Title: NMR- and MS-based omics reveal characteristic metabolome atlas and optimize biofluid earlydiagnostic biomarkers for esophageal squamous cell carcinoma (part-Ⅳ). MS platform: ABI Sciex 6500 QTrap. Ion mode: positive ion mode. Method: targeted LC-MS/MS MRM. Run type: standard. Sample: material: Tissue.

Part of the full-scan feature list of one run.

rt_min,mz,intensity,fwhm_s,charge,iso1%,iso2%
0.12,109.300,1.7e3,3,-,-,-
0.73,163.124,4.0e5,4,-,-,-
0.95,163.124,7.9e5,14,-,-,-
1.01,301.180,3.8e5,8,-,-,-
1.03,331.227,3.5e6,6,-,-,-
1.06,109.300,2.0e6,7,-,-,-
1.08,188.130,9.3e3,21,-,-,-
1.18,147.045,5.3e5,29,-,-,-
1.55,163.124,1.1e6,5,-,-,-
1.57,188.130,1.9e5,6,-,-,-
1.65,147.045,1.1e6,6,-,-,-
1.76,163.124,7.2e6,7,-,-,-
1.79,301.180,1.3e5,8,-,-,-
1.85,188.130,6.9e6,7,-,-,-
1.85,331.227,1.2e5,15,-,-,-
1.92,109.300,6.7e3,7,-,-,-
2.36,134.060,5.0e3,7,-,-,-
2.62,134.060,4.4e3,6,-,-,-
2.67,188.130,1.2e5,14,-,-,-
2.75,150.078,1.1e7,11,-,-,-
2.78,123.070,1.0e6,6,-,-,-
2.78,282.300,5.3e3,3,-,-,-
2.78,134.060,4.1e3,3,-,-,-
3.03,153.024,1.5e6,9,-,-,-
3.52,134.060,5.7e6,9,-,-,-
3.54,282.300,4.8e4,29,-,-,-
3.85,123.070,1.3e7,9,-,-,-
3.91,153.024,6.0e6,5,-,-,-
3.97,119.040,1.3e5,8,-,-,-
4.26,119.040,4.1e4,13,-,-,-
4.74,153.024,1.9e5,8,-,-,-
4.81,119.040,3.7e6,7,-,-,-
7.04,168.400,2.8e4,5,-,-,-
7.72,168.400,1.2e3,5,-,-,-
9.08,104.071,3.6e6,6,-,-,-
10.19,104.071,5.8e5,6,-,-,-
10.34,104.071,5.1e5,7,-,-,-
10.81,104.071,1.8e6,5,-,-,-
10.83,104.071,1.4e6,5,-,-,-
11.62,104.071,4.4e4,10,-,-,-
